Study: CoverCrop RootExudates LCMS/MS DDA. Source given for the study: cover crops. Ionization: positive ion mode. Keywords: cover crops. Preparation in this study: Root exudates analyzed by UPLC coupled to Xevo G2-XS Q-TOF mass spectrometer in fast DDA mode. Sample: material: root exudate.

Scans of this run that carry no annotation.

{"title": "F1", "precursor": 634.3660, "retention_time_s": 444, "ions": [
  {"mz": 146.0609, "intensity": 77},
  {"mz": 194.1558, "intensity": 19},
  {"mz": 205.0983, "intensity": 6},
  {"mz": 207.0678, "intensity": 6},
  {"mz": 211.1380, "intensity": 7},
  {"mz": 222.1519, "intensity": 13},
  {"mz": 233.0931, "intensity": 100},
  {"mz": 242.2126, "intensity": 6},
  {"mz": 249.0945, "intensity": 5},
  {"mz": 282.1135, "intensity": 19},
  {"mz": 314.2355, "intensity": 12},
  {"mz": 369.1477, "intensity": 16},
  {"mz": 414.1666, "intensity": 45},
  {"mz": 634.3623, "intensity": 8}
]}

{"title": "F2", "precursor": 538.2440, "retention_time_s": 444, "ions": [
  {"mz": 149.0231, "intensity": 4},
  {"mz": 207.0659, "intensity": 20},
  {"mz": 256.1549, "intensity": 9},
  {"mz": 265.1075, "intensity": 100},
  {"mz": 266.1114, "intensity": 11}
]}

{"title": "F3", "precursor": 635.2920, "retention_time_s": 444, "ions": [
  {"mz": 118.0656, "intensity": 8},
  {"mz": 146.0604, "intensity": 84},
  {"mz": 194.1535, "intensity": 13},
  {"mz": 205.0968, "intensity": 9},
  {"mz": 222.1475, "intensity": 13},
  {"mz": 222.1560, "intensity": 8},
  {"mz": 233.0924, "intensity": 100},
  {"mz": 234.0962, "intensity": 11},
  {"mz": 265.1081, "intensity": 10},
  {"mz": 282.1139, "intensity": 18},
  {"mz": 367.2006, "intensity": 10},
  {"mz": 369.1448, "intensity": 17},
  {"mz": 414.1663, "intensity": 31},
  {"mz": 415.1705, "intensity": 11}
]}

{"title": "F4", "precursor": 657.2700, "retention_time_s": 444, "ions": [
  {"mz": 99.0429, "intensity": 34},
  {"mz": 99.0476, "intensity": 52},
  {"mz": 133.0836, "intensity": 58},
  {"mz": 149.0229, "intensity": 32},
  {"mz": 189.0544, "intensity": 33},
  {"mz": 207.0665, "intensity": 91},
  {"mz": 265.1056, "intensity": 100},
  {"mz": 477.2467, "intensity": 34},
  {"mz": 559.1428, "intensity": 95},
  {"mz": 559.1570, "intensity": 40},
  {"mz": 617.7893, "intensity": 38},
  {"mz": 629.2915, "intensity": 40},
  {"mz": 630.3082, "intensity": 31},
  {"mz": 640.3469, "intensity": 34}
]}

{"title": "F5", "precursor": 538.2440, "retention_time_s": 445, "ions": [
  {"mz": 149.0279, "intensity": 4},
  {"mz": 180.1039, "intensity": 4},
  {"mz": 207.0662, "intensity": 21},
  {"mz": 256.1565, "intensity": 10},
  {"mz": 265.1074, "intensity": 100},
  {"mz": 266.1119, "intensity": 10}
]}

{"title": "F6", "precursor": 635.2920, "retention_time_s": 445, "ions": [
  {"mz": 146.0608, "intensity": 96},
  {"mz": 147.0610, "intensity": 14},
  {"mz": 194.1533, "intensity": 13},
  {"mz": 205.1001, "intensity": 13},
  {"mz": 207.0666, "intensity": 21},
  {"mz": 233.0947, "intensity": 100},
  {"mz": 234.0972, "intensity": 14},
  {"mz": 265.1111, "intensity": 29},
  {"mz": 269.1125, "intensity": 16},
  {"mz": 282.1167, "intensity": 11},
  {"mz": 396.1548, "intensity": 12},
  {"mz": 414.1678, "intensity": 33},
  {"mz": 414.1843, "intensity": 17},
  {"mz": 617.4139, "intensity": 12}
]}

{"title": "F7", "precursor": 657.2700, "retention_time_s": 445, "ions": [
  {"mz": 177.1201, "intensity": 19},
  {"mz": 207.0634, "intensity": 19},
  {"mz": 234.1210, "intensity": 17},
  {"mz": 263.0824, "intensity": 14},
  {"mz": 265.1078, "intensity": 62},
  {"mz": 358.2044, "intensity": 14},
  {"mz": 423.1905, "intensity": 13},
  {"mz": 454.3432, "intensity": 13},
  {"mz": 487.1872, "intensity": 14},
  {"mz": 559.1461, "intensity": 100},
  {"mz": 569.1740, "intensity": 17},
  {"mz": 569.2979, "intensity": 15},
  {"mz": 629.3281, "intensity": 24},
  {"mz": 639.2552, "intensity": 14}
]}

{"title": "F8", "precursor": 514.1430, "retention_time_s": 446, "ions": [
  {"mz": 149.0226, "intensity": 57},
  {"mz": 149.0313, "intensity": 37},
  {"mz": 189.0518, "intensity": 32},
  {"mz": 207.0655, "intensity": 61},
  {"mz": 207.0749, "intensity": 36},
  {"mz": 208.0696, "intensity": 33},
  {"mz": 230.0507, "intensity": 36},
  {"mz": 265.1044, "intensity": 52},
  {"mz": 265.1198, "intensity": 44},
  {"mz": 266.1161, "intensity": 44},
  {"mz": 267.1089, "intensity": 49},
  {"mz": 367.1135, "intensity": 100},
  {"mz": 456.1183, "intensity": 63},
  {"mz": 469.0839, "intensity": 38}
]}

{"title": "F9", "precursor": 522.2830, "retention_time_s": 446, "ions": [
  {"mz": 124.0920, "intensity": 27},
  {"mz": 149.0232, "intensity": 56},
  {"mz": 179.0347, "intensity": 27},
  {"mz": 207.0627, "intensity": 26},
  {"mz": 207.0722, "intensity": 100},
  {"mz": 239.1581, "intensity": 22},
  {"mz": 255.0860, "intensity": 27},
  {"mz": 265.1129, "intensity": 25},
  {"mz": 269.0832, "intensity": 22},
  {"mz": 292.1790, "intensity": 38},
  {"mz": 309.0795, "intensity": 51},
  {"mz": 327.1219, "intensity": 28},
  {"mz": 403.0989, "intensity": 36},
  {"mz": 465.1087, "intensity": 22}
]}

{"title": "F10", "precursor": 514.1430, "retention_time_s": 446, "ions": [
  {"mz": 189.0555, "intensity": 38},
  {"mz": 207.0618, "intensity": 32},
  {"mz": 207.0721, "intensity": 70},
  {"mz": 208.0683, "intensity": 50},
  {"mz": 230.0522, "intensity": 26},
  {"mz": 231.0573, "intensity": 54},
  {"mz": 265.1075, "intensity": 52},
  {"mz": 265.1236, "intensity": 70},
  {"mz": 266.1119, "intensity": 64},
  {"mz": 267.1093, "intensity": 33},
  {"mz": 367.1220, "intensity": 71},
  {"mz": 455.1301, "intensity": 53},
  {"mz": 456.1231, "intensity": 100},
  {"mz": 506.1777, "intensity": 36}
]}

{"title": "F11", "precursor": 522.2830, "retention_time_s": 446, "ions": [
  {"mz": 149.0266, "intensity": 36},
  {"mz": 155.1166, "intensity": 57},
  {"mz": 163.0867, "intensity": 67},
  {"mz": 179.0270, "intensity": 53},
  {"mz": 179.0359, "intensity": 56},
  {"mz": 189.0565, "intensity": 38},
  {"mz": 207.0642, "intensity": 100},
  {"mz": 207.0751, "intensity": 40},
  {"mz": 229.0612, "intensity": 35},
  {"mz": 309.0628, "intensity": 41},
  {"mz": 327.1265, "intensity": 81},
  {"mz": 342.0824, "intensity": 37},
  {"mz": 375.1415, "intensity": 36},
  {"mz": 504.2740, "intensity": 45}
]}

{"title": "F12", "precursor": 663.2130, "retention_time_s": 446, "ions": [
  {"mz": 149.0251, "intensity": 8},
  {"mz": 157.0504, "intensity": 11},
  {"mz": 207.0664, "intensity": 34},
  {"mz": 215.0928, "intensity": 9},
  {"mz": 247.0911, "intensity": 7},
  {"mz": 265.1082, "intensity": 86},
  {"mz": 266.1118, "intensity": 10},
  {"mz": 355.0859, "intensity": 12},
  {"mz": 413.1234, "intensity": 37},
  {"mz": 414.1293, "intensity": 11},
  {"mz": 471.1659, "intensity": 100},
  {"mz": 472.1700, "intensity": 21},
  {"mz": 627.2111, "intensity": 9},
  {"mz": 645.2192, "intensity": 8}
]}

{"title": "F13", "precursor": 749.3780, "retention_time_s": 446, "ions": [
  {"mz": 207.0731, "intensity": 100},
  {"mz": 212.0692, "intensity": 92},
  {"mz": 265.1035, "intensity": 57},
  {"mz": 388.2137, "intensity": 67},
  {"mz": 401.2926, "intensity": 51},
  {"mz": 501.2406, "intensity": 66},
  {"mz": 527.1211, "intensity": 62},
  {"mz": 572.4344, "intensity": 85},
  {"mz": 598.3461, "intensity": 58},
  {"mz": 646.2115, "intensity": 52},
  {"mz": 646.2881, "intensity": 65},
  {"mz": 671.3827, "intensity": 71},
  {"mz": 707.2957, "intensity": 56},
  {"mz": 732.3603, "intensity": 51}
]}

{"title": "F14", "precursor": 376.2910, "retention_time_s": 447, "ions": [
  {"mz": 95.0904, "intensity": 6},
  {"mz": 149.0210, "intensity": 6},
  {"mz": 159.1214, "intensity": 8},
  {"mz": 198.1488, "intensity": 6},
  {"mz": 230.0996, "intensity": 5},
  {"mz": 276.2348, "intensity": 12},
  {"mz": 294.2444, "intensity": 100},
  {"mz": 295.2475, "intensity": 13},
  {"mz": 302.0793, "intensity": 12},
  {"mz": 315.7039, "intensity": 6},
  {"mz": 335.1855, "intensity": 7},
  {"mz": 336.1976, "intensity": 7},
  {"mz": 359.2181, "intensity": 9},
  {"mz": 376.2859, "intensity": 7}
]}

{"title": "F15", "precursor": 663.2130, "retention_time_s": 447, "ions": [
  {"mz": 149.0245, "intensity": 6},
  {"mz": 157.0479, "intensity": 8},
  {"mz": 207.0648, "intensity": 36},
  {"mz": 215.0930, "intensity": 8},
  {"mz": 265.1078, "intensity": 100},
  {"mz": 266.1132, "intensity": 14},
  {"mz": 355.0816, "intensity": 11},
  {"mz": 413.1237, "intensity": 42},
  {"mz": 414.1209, "intensity": 7},
  {"mz": 471.1657, "intensity": 79},
  {"mz": 472.1695, "intensity": 20},
  {"mz": 627.2137, "intensity": 10},
  {"mz": 628.2209, "intensity": 7},
  {"mz": 663.2194, "intensity": 6}
]}

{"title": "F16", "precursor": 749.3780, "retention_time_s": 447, "ions": [
  {"mz": 163.1491, "intensity": 49},
  {"mz": 177.1136, "intensity": 44},
  {"mz": 207.0656, "intensity": 100},
  {"mz": 219.1650, "intensity": 45},
  {"mz": 221.1423, "intensity": 48},
  {"mz": 223.1585, "intensity": 52},
  {"mz": 265.1073, "intensity": 59},
  {"mz": 400.2136, "intensity": 40},
  {"mz": 413.1245, "intensity": 37},
  {"mz": 514.1661, "intensity": 41},
  {"mz": 540.7048, "intensity": 40},
  {"mz": 585.2562, "intensity": 59},
  {"mz": 672.2924, "intensity": 34}
]}

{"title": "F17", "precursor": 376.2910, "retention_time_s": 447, "ions": [
  {"mz": 100.1142, "intensity": 28},
  {"mz": 107.0880, "intensity": 14},
  {"mz": 132.0242, "intensity": 19},
  {"mz": 148.1155, "intensity": 15},
  {"mz": 149.0194, "intensity": 13},
  {"mz": 179.1306, "intensity": 15},
  {"mz": 199.0724, "intensity": 17},
  {"mz": 276.2358, "intensity": 17},
  {"mz": 294.2462, "intensity": 100},
  {"mz": 295.2460, "intensity": 26},
  {"mz": 335.1849, "intensity": 28},
  {"mz": 336.1946, "intensity": 19},
  {"mz": 358.2932, "intensity": 19},
  {"mz": 360.1336, "intensity": 14}
]}

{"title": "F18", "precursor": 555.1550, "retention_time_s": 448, "ions": [
  {"mz": 143.0344, "intensity": 38},
  {"mz": 149.0197, "intensity": 72},
  {"mz": 149.0293, "intensity": 100},
  {"mz": 171.0504, "intensity": 20},
  {"mz": 176.1473, "intensity": 50},
  {"mz": 189.0562, "intensity": 74},
  {"mz": 207.0653, "intensity": 90},
  {"mz": 207.0747, "intensity": 31},
  {"mz": 229.0551, "intensity": 75},
  {"mz": 265.1103, "intensity": 62},
  {"mz": 341.0598, "intensity": 52},
  {"mz": 389.1599, "intensity": 28},
  {"mz": 435.1262, "intensity": 49},
  {"mz": 497.1125, "intensity": 30}
]}

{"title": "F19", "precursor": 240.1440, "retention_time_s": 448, "ions": [
  {"mz": 169.0903, "intensity": 6},
  {"mz": 171.1109, "intensity": 6},
  {"mz": 196.1082, "intensity": 10},
  {"mz": 196.1185, "intensity": 13},
  {"mz": 197.1167, "intensity": 4},
  {"mz": 198.1292, "intensity": 6},
  {"mz": 210.1295, "intensity": 23},
  {"mz": 211.1352, "intensity": 100},
  {"mz": 212.1360, "intensity": 8},
  {"mz": 212.1465, "intensity": 7},
  {"mz": 238.1698, "intensity": 7}
]}

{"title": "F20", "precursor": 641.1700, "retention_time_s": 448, "ions": [
  {"mz": 149.0254, "intensity": 21},
  {"mz": 207.0684, "intensity": 53},
  {"mz": 229.0462, "intensity": 12},
  {"mz": 229.0643, "intensity": 14},
  {"mz": 247.0933, "intensity": 10},
  {"mz": 265.1058, "intensity": 30},
  {"mz": 269.1010, "intensity": 15},
  {"mz": 413.1284, "intensity": 15},
  {"mz": 435.1084, "intensity": 45},
  {"mz": 435.1342, "intensity": 36},
  {"mz": 436.1273, "intensity": 19},
  {"mz": 493.1686, "intensity": 100},
  {"mz": 493.1849, "intensity": 30},
  {"mz": 494.1744, "intensity": 18}
]}

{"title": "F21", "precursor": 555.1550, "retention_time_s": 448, "ions": [
  {"mz": 149.0239, "intensity": 100},
  {"mz": 176.1440, "intensity": 30},
  {"mz": 189.0535, "intensity": 34},
  {"mz": 189.0608, "intensity": 15},
  {"mz": 193.0501, "intensity": 18},
  {"mz": 207.0699, "intensity": 34},
  {"mz": 229.0493, "intensity": 35},
  {"mz": 229.0773, "intensity": 10},
  {"mz": 247.0972, "intensity": 10},
  {"mz": 265.1082, "intensity": 31},
  {"mz": 325.0673, "intensity": 12},
  {"mz": 341.0697, "intensity": 51},
  {"mz": 399.1082, "intensity": 17},
  {"mz": 497.1140, "intensity": 12}
]}

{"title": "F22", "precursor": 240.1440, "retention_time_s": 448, "ions": [
  {"mz": 91.0557, "intensity": 7},
  {"mz": 107.0917, "intensity": 7},
  {"mz": 169.0835, "intensity": 6},
  {"mz": 185.1178, "intensity": 5},
  {"mz": 194.0992, "intensity": 6},
  {"mz": 196.1141, "intensity": 17},
  {"mz": 198.1277, "intensity": 10},
  {"mz": 210.1224, "intensity": 7},
  {"mz": 210.1314, "intensity": 16},
  {"mz": 211.1358, "intensity": 100},
  {"mz": 212.1324, "intensity": 6},
  {"mz": 212.1440, "intensity": 17},
  {"mz": 226.1194, "intensity": 6},
  {"mz": 238.1522, "intensity": 5}
]}

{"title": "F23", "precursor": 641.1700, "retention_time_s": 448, "ions": [
  {"mz": 207.0649, "intensity": 44},
  {"mz": 229.0454, "intensity": 33},
  {"mz": 265.1035, "intensity": 29},
  {"mz": 265.1138, "intensity": 29},
  {"mz": 269.1078, "intensity": 14},
  {"mz": 346.2683, "intensity": 17},
  {"mz": 413.1236, "intensity": 12},
  {"mz": 435.1068, "intensity": 35},
  {"mz": 435.1310, "intensity": 50},
  {"mz": 436.1263, "intensity": 11},
  {"mz": 493.1685, "intensity": 100},
  {"mz": 494.1702, "intensity": 16},
  {"mz": 542.2220, "intensity": 17},
  {"mz": 623.2574, "intensity": 13}
]}

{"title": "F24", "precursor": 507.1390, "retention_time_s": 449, "ions": [
  {"mz": 149.0248, "intensity": 26},
  {"mz": 150.0286, "intensity": 4},
  {"mz": 189.0562, "intensity": 8},
  {"mz": 207.0641, "intensity": 40},
  {"mz": 208.0723, "intensity": 8},
  {"mz": 229.0473, "intensity": 5},
  {"mz": 265.1079, "intensity": 100},
  {"mz": 266.1113, "intensity": 14},
  {"mz": 305.0990, "intensity": 45},
  {"mz": 306.1041, "intensity": 5},
  {"mz": 411.0521, "intensity": 5},
  {"mz": 469.0835, "intensity": 8},
  {"mz": 472.1756, "intensity": 8}
]}

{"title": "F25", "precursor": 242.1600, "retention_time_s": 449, "ions": [
  {"mz": 170.1020, "intensity": 6},
  {"mz": 171.1045, "intensity": 30},
  {"mz": 184.1122, "intensity": 48},
  {"mz": 185.1186, "intensity": 20},
  {"mz": 185.1274, "intensity": 13},
  {"mz": 187.0941, "intensity": 5},
  {"mz": 198.1299, "intensity": 12},
  {"mz": 199.1358, "intensity": 100},
  {"mz": 200.1429, "intensity": 16},
  {"mz": 212.1447, "intensity": 11},
  {"mz": 213.1456, "intensity": 8},
  {"mz": 213.1561, "intensity": 17},
  {"mz": 214.1555, "intensity": 8},
  {"mz": 227.1662, "intensity": 22}
]}

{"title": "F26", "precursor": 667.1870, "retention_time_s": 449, "ions": [
  {"mz": 149.0228, "intensity": 9},
  {"mz": 149.0304, "intensity": 10},
  {"mz": 189.0556, "intensity": 10},
  {"mz": 198.1378, "intensity": 7},
  {"mz": 207.0652, "intensity": 34},
  {"mz": 215.1004, "intensity": 7},
  {"mz": 235.1577, "intensity": 8},
  {"mz": 265.1067, "intensity": 100},
  {"mz": 403.0945, "intensity": 8},
  {"mz": 413.1215, "intensity": 8},
  {"mz": 443.1241, "intensity": 11},
  {"mz": 453.1132, "intensity": 8},
  {"mz": 551.1840, "intensity": 8},
  {"mz": 609.2969, "intensity": 6}
]}

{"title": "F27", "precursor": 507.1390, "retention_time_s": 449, "ions": [
  {"mz": 149.0236, "intensity": 17},
  {"mz": 189.0523, "intensity": 4},
  {"mz": 207.0666, "intensity": 35},
  {"mz": 208.0724, "intensity": 10},
  {"mz": 229.0482, "intensity": 12},
  {"mz": 247.0584, "intensity": 5},
  {"mz": 265.1068, "intensity": 100},
  {"mz": 266.1113, "intensity": 16},
  {"mz": 305.0987, "intensity": 40},
  {"mz": 306.1036, "intensity": 6},
  {"mz": 356.0879, "intensity": 5},
  {"mz": 414.1269, "intensity": 4},
  {"mz": 449.1240, "intensity": 5}
]}

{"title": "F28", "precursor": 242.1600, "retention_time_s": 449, "ions": [
  {"mz": 157.0981, "intensity": 4},
  {"mz": 171.0998, "intensity": 10},
  {"mz": 171.1111, "intensity": 11},
  {"mz": 184.1113, "intensity": 21},
  {"mz": 185.1185, "intensity": 13},
  {"mz": 198.1349, "intensity": 8},
  {"mz": 199.1367, "intensity": 100},
  {"mz": 200.1473, "intensity": 19},
  {"mz": 212.1549, "intensity": 7},
  {"mz": 213.1518, "intensity": 10},
  {"mz": 224.1525, "intensity": 7},
  {"mz": 227.1713, "intensity": 10},
  {"mz": 228.0880, "intensity": 6},
  {"mz": 228.1684, "intensity": 6}
]}

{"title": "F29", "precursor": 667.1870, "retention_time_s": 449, "ions": [
  {"mz": 149.0166, "intensity": 6},
  {"mz": 149.0229, "intensity": 7},
  {"mz": 149.0314, "intensity": 8},
  {"mz": 157.0516, "intensity": 6},
  {"mz": 207.0650, "intensity": 27},
  {"mz": 215.0920, "intensity": 7},
  {"mz": 222.1255, "intensity": 5},
  {"mz": 229.0521, "intensity": 4},
  {"mz": 265.1077, "intensity": 100},
  {"mz": 266.1127, "intensity": 9},
  {"mz": 443.1306, "intensity": 17},
  {"mz": 453.1143, "intensity": 10},
  {"mz": 471.1687, "intensity": 5},
  {"mz": 613.3246, "intensity": 4}
]}

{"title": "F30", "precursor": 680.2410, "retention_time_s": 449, "ions": [
  {"mz": 149.0223, "intensity": 9},
  {"mz": 157.0522, "intensity": 9},
  {"mz": 207.0654, "intensity": 31},
  {"mz": 215.0921, "intensity": 16},
  {"mz": 265.1081, "intensity": 100},
  {"mz": 266.1088, "intensity": 8},
  {"mz": 413.1238, "intensity": 41},
  {"mz": 414.1304, "intensity": 11},
  {"mz": 471.1642, "intensity": 99},
  {"mz": 472.1692, "intensity": 19},
  {"mz": 541.1715, "intensity": 8},
  {"mz": 587.1818, "intensity": 8},
  {"mz": 627.2077, "intensity": 29},
  {"mz": 645.2213, "intensity": 33}
]}

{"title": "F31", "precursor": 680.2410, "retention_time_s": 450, "ions": [
  {"mz": 157.0489, "intensity": 11},
  {"mz": 207.0652, "intensity": 40},
  {"mz": 215.0948, "intensity": 12},
  {"mz": 265.1081, "intensity": 87},
  {"mz": 266.1190, "intensity": 8},
  {"mz": 355.0746, "intensity": 8},
  {"mz": 413.1235, "intensity": 61},
  {"mz": 414.1240, "intensity": 12},
  {"mz": 471.1647, "intensity": 100},
  {"mz": 472.1700, "intensity": 16},
  {"mz": 627.2033, "intensity": 21},
  {"mz": 628.2131, "intensity": 10},
  {"mz": 645.2207, "intensity": 37},
  {"mz": 646.2198, "intensity": 8}
]}

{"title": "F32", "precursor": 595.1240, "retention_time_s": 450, "ions": [
  {"mz": 107.0900, "intensity": 14},
  {"mz": 149.0208, "intensity": 24},
  {"mz": 179.0323, "intensity": 75},
  {"mz": 193.0528, "intensity": 18},
  {"mz": 207.0650, "intensity": 61},
  {"mz": 215.0294, "intensity": 21},
  {"mz": 229.0725, "intensity": 16},
  {"mz": 251.0930, "intensity": 100},
  {"mz": 265.1107, "intensity": 69},
  {"mz": 341.0759, "intensity": 14},
  {"mz": 399.1173, "intensity": 14},
  {"mz": 433.1813, "intensity": 13},
  {"mz": 457.1559, "intensity": 76},
  {"mz": 458.1584, "intensity": 15}
]}

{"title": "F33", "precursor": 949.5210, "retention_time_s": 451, "ions": [
  {"mz": 207.0623, "intensity": 1},
  {"mz": 445.1340, "intensity": 1},
  {"mz": 507.1371, "intensity": 1},
  {"mz": 931.3147, "intensity": 1},
  {"mz": 949.5135, "intensity": 100}
]}

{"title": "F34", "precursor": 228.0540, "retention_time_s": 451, "ions": [
  {"mz": 123.1209, "intensity": 5},
  {"mz": 142.0788, "intensity": 5},
  {"mz": 167.0853, "intensity": 5},
  {"mz": 172.0407, "intensity": 4},
  {"mz": 185.0486, "intensity": 5},
  {"mz": 194.0946, "intensity": 4},
  {"mz": 212.0550, "intensity": 19},
  {"mz": 213.0620, "intensity": 100},
  {"mz": 214.0679, "intensity": 10}
]}

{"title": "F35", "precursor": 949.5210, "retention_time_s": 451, "ions": [
  {"mz": 133.1028, "intensity": 1},
  {"mz": 227.1330, "intensity": 1},
  {"mz": 331.1041, "intensity": 1},
  {"mz": 388.2407, "intensity": 1},
  {"mz": 413.1227, "intensity": 1},
  {"mz": 507.1222, "intensity": 1},
  {"mz": 507.1449, "intensity": 1},
  {"mz": 648.2829, "intensity": 1},
  {"mz": 775.8627, "intensity": 1},
  {"mz": 809.6531, "intensity": 1},
  {"mz": 845.7941, "intensity": 1},
  {"mz": 848.3757, "intensity": 1},
  {"mz": 941.0209, "intensity": 1},
  {"mz": 949.5136, "intensity": 100}
]}

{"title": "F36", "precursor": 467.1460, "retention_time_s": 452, "ions": [
  {"mz": 129.0700, "intensity": 4},
  {"mz": 149.0240, "intensity": 94},
  {"mz": 157.0624, "intensity": 16},
  {"mz": 157.0743, "intensity": 4},
  {"mz": 189.0543, "intensity": 16},
  {"mz": 207.0658, "intensity": 100},
  {"mz": 208.0707, "intensity": 9},
  {"mz": 247.0992, "intensity": 12},
  {"mz": 265.1079, "intensity": 8}
]}

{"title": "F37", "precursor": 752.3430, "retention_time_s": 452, "ions": [
  {"mz": 146.0622, "intensity": 34},
  {"mz": 207.0693, "intensity": 15},
  {"mz": 224.1661, "intensity": 10},
  {"mz": 233.0942, "intensity": 100},
  {"mz": 323.1460, "intensity": 6},
  {"mz": 351.1336, "intensity": 17},
  {"mz": 384.1411, "intensity": 10},
  {"mz": 396.1541, "intensity": 23},
  {"mz": 396.1726, "intensity": 10},
  {"mz": 397.1635, "intensity": 7},
  {"mz": 413.1252, "intensity": 9},
  {"mz": 456.2499, "intensity": 6},
  {"mz": 529.1928, "intensity": 32},
  {"mz": 530.2012, "intensity": 11}
]}

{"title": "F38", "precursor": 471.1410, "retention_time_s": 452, "ions": [
  {"mz": 149.0213, "intensity": 74},
  {"mz": 149.0291, "intensity": 28},
  {"mz": 150.0273, "intensity": 15},
  {"mz": 189.0559, "intensity": 100},
  {"mz": 190.0615, "intensity": 10},
  {"mz": 207.0655, "intensity": 85},
  {"mz": 208.0639, "intensity": 9},
  {"mz": 247.0960, "intensity": 22},
  {"mz": 297.0399, "intensity": 96},
  {"mz": 298.0456, "intensity": 17},
  {"mz": 355.0806, "intensity": 84},
  {"mz": 356.0855, "intensity": 12},
  {"mz": 413.1212, "intensity": 16},
  {"mz": 453.2682, "intensity": 9}
]}

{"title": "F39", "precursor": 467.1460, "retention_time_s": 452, "ions": [
  {"mz": 129.0732, "intensity": 9},
  {"mz": 149.0237, "intensity": 96},
  {"mz": 150.0285, "intensity": 4},
  {"mz": 157.0605, "intensity": 5},
  {"mz": 157.0687, "intensity": 11},
  {"mz": 189.0507, "intensity": 8},
  {"mz": 189.0598, "intensity": 8},
  {"mz": 207.0661, "intensity": 100},
  {"mz": 208.0717, "intensity": 11},
  {"mz": 247.0961, "intensity": 10},
  {"mz": 265.1069, "intensity": 6},
  {"mz": 386.2174, "intensity": 6},
  {"mz": 391.1256, "intensity": 4}
]}

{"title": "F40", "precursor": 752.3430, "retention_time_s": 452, "ions": [
  {"mz": 146.0599, "intensity": 66},
  {"mz": 196.1694, "intensity": 13},
  {"mz": 207.0640, "intensity": 54},
  {"mz": 233.0938, "intensity": 100},
  {"mz": 277.1143, "intensity": 14},
  {"mz": 323.1446, "intensity": 12},
  {"mz": 351.1338, "intensity": 12},
  {"mz": 396.1495, "intensity": 21},
  {"mz": 396.1682, "intensity": 43},
  {"mz": 413.1218, "intensity": 37},
  {"mz": 413.1380, "intensity": 12},
  {"mz": 529.1927, "intensity": 77},
  {"mz": 530.2052, "intensity": 19},
  {"mz": 735.3585, "intensity": 15}
]}

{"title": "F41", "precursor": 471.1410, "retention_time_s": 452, "ions": [
  {"mz": 149.0245, "intensity": 100},
  {"mz": 189.0528, "intensity": 62},
  {"mz": 189.0633, "intensity": 14},
  {"mz": 190.0579, "intensity": 11},
  {"mz": 207.0682, "intensity": 88},
  {"mz": 247.0990, "intensity": 10},
  {"mz": 265.1125, "intensity": 12},
  {"mz": 273.0989, "intensity": 7},
  {"mz": 297.0340, "intensity": 20},
  {"mz": 297.0463, "intensity": 48},
  {"mz": 298.0484, "intensity": 17},
  {"mz": 355.0830, "intensity": 83},
  {"mz": 356.0822, "intensity": 8},
  {"mz": 453.3166, "intensity": 6}
]}

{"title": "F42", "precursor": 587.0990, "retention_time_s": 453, "ions": [
  {"mz": 89.0663, "intensity": 15},
  {"mz": 147.0990, "intensity": 20},
  {"mz": 149.0228, "intensity": 32},
  {"mz": 157.0471, "intensity": 31},
  {"mz": 207.0660, "intensity": 83},
  {"mz": 215.0935, "intensity": 15},
  {"mz": 229.0474, "intensity": 64},
  {"mz": 265.1089, "intensity": 20},
  {"mz": 265.1202, "intensity": 14},
  {"mz": 413.1253, "intensity": 17},
  {"mz": 421.0916, "intensity": 21},
  {"mz": 439.0953, "intensity": 100},
  {"mz": 439.1171, "intensity": 44},
  {"mz": 440.0942, "intensity": 28}
]}

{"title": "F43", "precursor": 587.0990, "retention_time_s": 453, "ions": [
  {"mz": 149.0236, "intensity": 44},
  {"mz": 149.0346, "intensity": 14},
  {"mz": 157.0479, "intensity": 19},
  {"mz": 189.0563, "intensity": 22},
  {"mz": 207.0654, "intensity": 97},
  {"mz": 215.0922, "intensity": 13},
  {"mz": 229.0504, "intensity": 46},
  {"mz": 265.1041, "intensity": 37},
  {"mz": 355.0767, "intensity": 20},
  {"mz": 399.1095, "intensity": 23},
  {"mz": 413.1262, "intensity": 19},
  {"mz": 414.1264, "intensity": 14},
  {"mz": 439.1002, "intensity": 100},
  {"mz": 533.6782, "intensity": 17}
]}

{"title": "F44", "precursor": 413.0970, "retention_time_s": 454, "ions": [
  {"mz": 149.0239, "intensity": 76},
  {"mz": 189.0554, "intensity": 41},
  {"mz": 207.0672, "intensity": 17},
  {"mz": 297.0398, "intensity": 100},
  {"mz": 298.0432, "intensity": 11},
  {"mz": 355.0819, "intensity": 15}
]}

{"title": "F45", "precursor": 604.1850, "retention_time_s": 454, "ions": [
  {"mz": 207.0662, "intensity": 8},
  {"mz": 355.0808, "intensity": 12},
  {"mz": 413.1227, "intensity": 100},
  {"mz": 414.1271, "intensity": 20}
]}

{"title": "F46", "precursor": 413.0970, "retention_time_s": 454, "ions": [
  {"mz": 149.0239, "intensity": 68},
  {"mz": 150.0267, "intensity": 6},
  {"mz": 189.0562, "intensity": 47},
  {"mz": 207.0663, "intensity": 19},
  {"mz": 297.0404, "intensity": 100},
  {"mz": 298.0432, "intensity": 12},
  {"mz": 355.0814, "intensity": 19},
  {"mz": 355.0966, "intensity": 4},
  {"mz": 356.0871, "intensity": 5}
]}

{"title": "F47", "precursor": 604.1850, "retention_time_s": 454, "ions": [
  {"mz": 207.0653, "intensity": 9},
  {"mz": 355.0828, "intensity": 10},
  {"mz": 413.1229, "intensity": 100},
  {"mz": 414.1256, "intensity": 16}
]}

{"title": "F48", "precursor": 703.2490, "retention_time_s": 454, "ions": [
  {"mz": 149.0212, "intensity": 5},
  {"mz": 189.0567, "intensity": 5},
  {"mz": 207.0663, "intensity": 31},
  {"mz": 247.0969, "intensity": 32},
  {"mz": 265.1076, "intensity": 100},
  {"mz": 266.1119, "intensity": 9},
  {"mz": 413.1207, "intensity": 5},
  {"mz": 421.1494, "intensity": 6},
  {"mz": 627.2149, "intensity": 7},
  {"mz": 645.2192, "intensity": 4},
  {"mz": 703.2592, "intensity": 52}
]}

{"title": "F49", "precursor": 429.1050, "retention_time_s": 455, "ions": [
  {"mz": 105.0750, "intensity": 8},
  {"mz": 133.0686, "intensity": 10},
  {"mz": 142.0799, "intensity": 9},
  {"mz": 149.0256, "intensity": 24},
  {"mz": 149.0667, "intensity": 7},
  {"mz": 229.1990, "intensity": 7},
  {"mz": 246.1320, "intensity": 11},
  {"mz": 255.1815, "intensity": 7},
  {"mz": 265.0983, "intensity": 7},
  {"mz": 281.1167, "intensity": 100},
  {"mz": 282.1197, "intensity": 20},
  {"mz": 331.0982, "intensity": 15},
  {"mz": 347.1631, "intensity": 7},
  {"mz": 383.2214, "intensity": 8}
]}

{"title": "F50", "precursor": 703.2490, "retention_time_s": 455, "ions": [
  {"mz": 149.0226, "intensity": 8},
  {"mz": 157.0504, "intensity": 5},
  {"mz": 189.0563, "intensity": 5},
  {"mz": 207.0658, "intensity": 30},
  {"mz": 247.0975, "intensity": 25},
  {"mz": 265.1078, "intensity": 100},
  {"mz": 266.1122, "intensity": 13},
  {"mz": 335.1118, "intensity": 6},
  {"mz": 363.1072, "intensity": 4},
  {"mz": 413.1190, "intensity": 5},
  {"mz": 421.1561, "intensity": 4},
  {"mz": 471.1632, "intensity": 5},
  {"mz": 703.2594, "intensity": 57}
]}

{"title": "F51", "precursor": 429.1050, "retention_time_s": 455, "ions": [
  {"mz": 107.0861, "intensity": 22},
  {"mz": 133.0626, "intensity": 31},
  {"mz": 133.0718, "intensity": 32},
  {"mz": 145.1031, "intensity": 19},
  {"mz": 177.0632, "intensity": 18},
  {"mz": 189.0191, "intensity": 38},
  {"mz": 207.0761, "intensity": 25},
  {"mz": 250.1120, "intensity": 28},
  {"mz": 263.1072, "intensity": 30},
  {"mz": 281.1173, "intensity": 100},
  {"mz": 331.0973, "intensity": 59},
  {"mz": 383.0439, "intensity": 21},
  {"mz": 403.2282, "intensity": 23},
  {"mz": 413.3085, "intensity": 21}
]}

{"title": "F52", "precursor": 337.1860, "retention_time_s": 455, "ions": [
  {"mz": 98.9848, "intensity": 100},
  {"mz": 105.0751, "intensity": 7},
  {"mz": 107.0761, "intensity": 7},
  {"mz": 109.0986, "intensity": 23},
  {"mz": 109.1065, "intensity": 32},
  {"mz": 110.1107, "intensity": 12},
  {"mz": 127.1148, "intensity": 29},
  {"mz": 128.1237, "intensity": 7},
  {"mz": 137.0624, "intensity": 8},
  {"mz": 171.1406, "intensity": 7},
  {"mz": 202.1277, "intensity": 10},
  {"mz": 255.1911, "intensity": 8},
  {"mz": 296.1383, "intensity": 10},
  {"mz": 320.2667, "intensity": 7}
]}

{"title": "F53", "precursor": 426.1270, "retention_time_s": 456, "ions": [
  {"mz": 81.0724, "intensity": 48},
  {"mz": 100.1114, "intensity": 74},
  {"mz": 112.1154, "intensity": 100},
  {"mz": 145.0149, "intensity": 53},
  {"mz": 149.0232, "intensity": 82},
  {"mz": 189.1703, "intensity": 59},
  {"mz": 253.2028, "intensity": 52},
  {"mz": 259.1537, "intensity": 51},
  {"mz": 265.1891, "intensity": 48},
  {"mz": 268.1232, "intensity": 78},
  {"mz": 330.2469, "intensity": 70},
  {"mz": 391.2018, "intensity": 46},
  {"mz": 391.2561, "intensity": 47},
  {"mz": 408.3280, "intensity": 49}
]}

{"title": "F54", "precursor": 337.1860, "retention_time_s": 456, "ions": [
  {"mz": 80.9784, "intensity": 7},
  {"mz": 95.0948, "intensity": 7},
  {"mz": 98.9851, "intensity": 100},
  {"mz": 109.1018, "intensity": 63},
  {"mz": 110.1016, "intensity": 8},
  {"mz": 155.1209, "intensity": 7},
  {"mz": 161.1004, "intensity": 6},
  {"mz": 178.0989, "intensity": 6},
  {"mz": 210.0817, "intensity": 7},
  {"mz": 255.1878, "intensity": 11},
  {"mz": 264.1335, "intensity": 10},
  {"mz": 274.1201, "intensity": 15},
  {"mz": 310.1338, "intensity": 7},
  {"mz": 320.2290, "intensity": 6}
]}

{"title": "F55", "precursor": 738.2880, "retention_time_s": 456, "ions": [
  {"mz": 207.0654, "intensity": 6},
  {"mz": 265.1075, "intensity": 100},
  {"mz": 266.1087, "intensity": 7},
  {"mz": 421.1532, "intensity": 5},
  {"mz": 703.2609, "intensity": 23},
  {"mz": 704.2676, "intensity": 11}
]}

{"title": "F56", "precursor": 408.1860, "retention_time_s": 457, "ions": [
  {"mz": 95.0890, "intensity": 16},
  {"mz": 105.0306, "intensity": 35},
  {"mz": 105.0368, "intensity": 31},
  {"mz": 109.1008, "intensity": 21},
  {"mz": 143.0468, "intensity": 43},
  {"mz": 149.0257, "intensity": 27},
  {"mz": 171.0516, "intensity": 19},
  {"mz": 172.0770, "intensity": 17},
  {"mz": 245.0972, "intensity": 32},
  {"mz": 263.1045, "intensity": 100},
  {"mz": 291.0931, "intensity": 19},
  {"mz": 366.3009, "intensity": 26},
  {"mz": 372.3113, "intensity": 14},
  {"mz": 390.2371, "intensity": 23}
]}

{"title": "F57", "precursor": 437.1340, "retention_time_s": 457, "ions": [
  {"mz": 148.1227, "intensity": 36},
  {"mz": 149.0210, "intensity": 72},
  {"mz": 149.0277, "intensity": 100},
  {"mz": 157.0538, "intensity": 38},
  {"mz": 161.1003, "intensity": 37},
  {"mz": 189.0569, "intensity": 39},
  {"mz": 207.0614, "intensity": 39},
  {"mz": 239.1416, "intensity": 33},
  {"mz": 247.0963, "intensity": 35},
  {"mz": 265.1106, "intensity": 32},
  {"mz": 297.1190, "intensity": 33},
  {"mz": 302.2560, "intensity": 38},
  {"mz": 311.2298, "intensity": 35},
  {"mz": 383.2614, "intensity": 42}
]}

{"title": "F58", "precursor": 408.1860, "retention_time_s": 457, "ions": [
  {"mz": 105.0350, "intensity": 27},
  {"mz": 111.0829, "intensity": 37},
  {"mz": 123.1232, "intensity": 29},
  {"mz": 143.0494, "intensity": 29},
  {"mz": 150.1104, "intensity": 35},
  {"mz": 173.1295, "intensity": 33},
  {"mz": 235.1400, "intensity": 26},
  {"mz": 245.0949, "intensity": 48},
  {"mz": 263.1086, "intensity": 100},
  {"mz": 270.1466, "intensity": 27},
  {"mz": 291.1046, "intensity": 45},
  {"mz": 381.1561, "intensity": 55},
  {"mz": 390.2299, "intensity": 35},
  {"mz": 391.3712, "intensity": 25}
]}

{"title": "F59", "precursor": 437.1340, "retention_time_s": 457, "ions": [
  {"mz": 131.0978, "intensity": 42},
  {"mz": 142.0822, "intensity": 66},
  {"mz": 149.0212, "intensity": 100},
  {"mz": 149.0306, "intensity": 60},
  {"mz": 189.0551, "intensity": 84},
  {"mz": 191.1515, "intensity": 39},
  {"mz": 192.1486, "intensity": 41},
  {"mz": 207.0615, "intensity": 45},
  {"mz": 247.0999, "intensity": 41},
  {"mz": 266.0780, "intensity": 42},
  {"mz": 336.2796, "intensity": 41},
  {"mz": 419.2890, "intensity": 73},
  {"mz": 419.3052, "intensity": 61},
  {"mz": 420.3205, "intensity": 46}
]}

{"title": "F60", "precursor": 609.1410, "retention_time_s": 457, "ions": [
  {"mz": 149.0232, "intensity": 11},
  {"mz": 207.0649, "intensity": 20},
  {"mz": 229.0480, "intensity": 100},
  {"mz": 265.1060, "intensity": 10},
  {"mz": 355.0803, "intensity": 16},
  {"mz": 395.0717, "intensity": 6},
  {"mz": 413.1236, "intensity": 88},
  {"mz": 414.1231, "intensity": 10},
  {"mz": 435.1042, "intensity": 63},
  {"mz": 436.1037, "intensity": 7},
  {"mz": 453.1185, "intensity": 9},
  {"mz": 461.1373, "intensity": 6},
  {"mz": 461.1535, "intensity": 10},
  {"mz": 551.1189, "intensity": 18}
]}
